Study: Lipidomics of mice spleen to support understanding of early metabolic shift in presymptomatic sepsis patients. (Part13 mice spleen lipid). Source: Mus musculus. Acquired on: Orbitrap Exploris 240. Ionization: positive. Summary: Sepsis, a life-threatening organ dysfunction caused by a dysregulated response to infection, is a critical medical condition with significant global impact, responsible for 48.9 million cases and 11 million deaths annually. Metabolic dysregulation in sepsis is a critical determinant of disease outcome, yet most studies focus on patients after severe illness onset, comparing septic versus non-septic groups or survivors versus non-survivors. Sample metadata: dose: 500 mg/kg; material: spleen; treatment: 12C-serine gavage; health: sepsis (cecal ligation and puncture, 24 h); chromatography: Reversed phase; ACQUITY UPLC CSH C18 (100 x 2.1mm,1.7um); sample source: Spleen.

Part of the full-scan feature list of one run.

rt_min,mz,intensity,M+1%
15.87,989.784,7.1e6,142
15.87,989.284,3.7e6,-
15.90,896.770,1.6e7,59
15.90,901.726,6.1e6,60
15.90,952.833,5.3e6,63
15.90,917.700,3.8e6,61
15.91,700.628,8.0e6,45
15.92,756.690,7.2e6,53
15.92,705.583,5.1e6,50
16.00,1026.794,5.2e6,145
16.06,794.723,4.7e6,50
16.06,896.770,3.4e6,58
16.07,825.694,5.8e6,54
16.08,820.739,1.8e7,57
16.08,876.801,8.0e6,62
16.08,862.786,3.2e6,61
16.11,902.817,1.7e7,59
16.11,851.710,1.4e7,55
16.11,888.802,7.8e6,60
16.11,867.684,6.0e6,58
16.12,846.754,4.9e7,58
16.12,875.785,5.1e6,-
16.13,1063.803,4.4e6,167
16.15,872.770,7.8e7,60
16.15,928.832,2.4e7,66
16.15,877.725,1.7e7,58
16.15,914.817,1.1e7,64
16.15,893.700,8.2e6,57
16.16,898.786,4.9e7,63
16.16,940.833,7.1e6,63
16.16,926.817,5.8e6,57
16.17,954.848,1.4e7,68
16.17,903.741,1.1e7,65
16.17,919.715,5.5e6,69
16.36,829.798,5.2e7,54
16.36,885.861,1.9e7,60
16.36,834.754,1.3e7,58
16.36,871.846,8.4e6,60
16.36,857.830,6.1e6,57
16.36,850.728,4.9e6,60
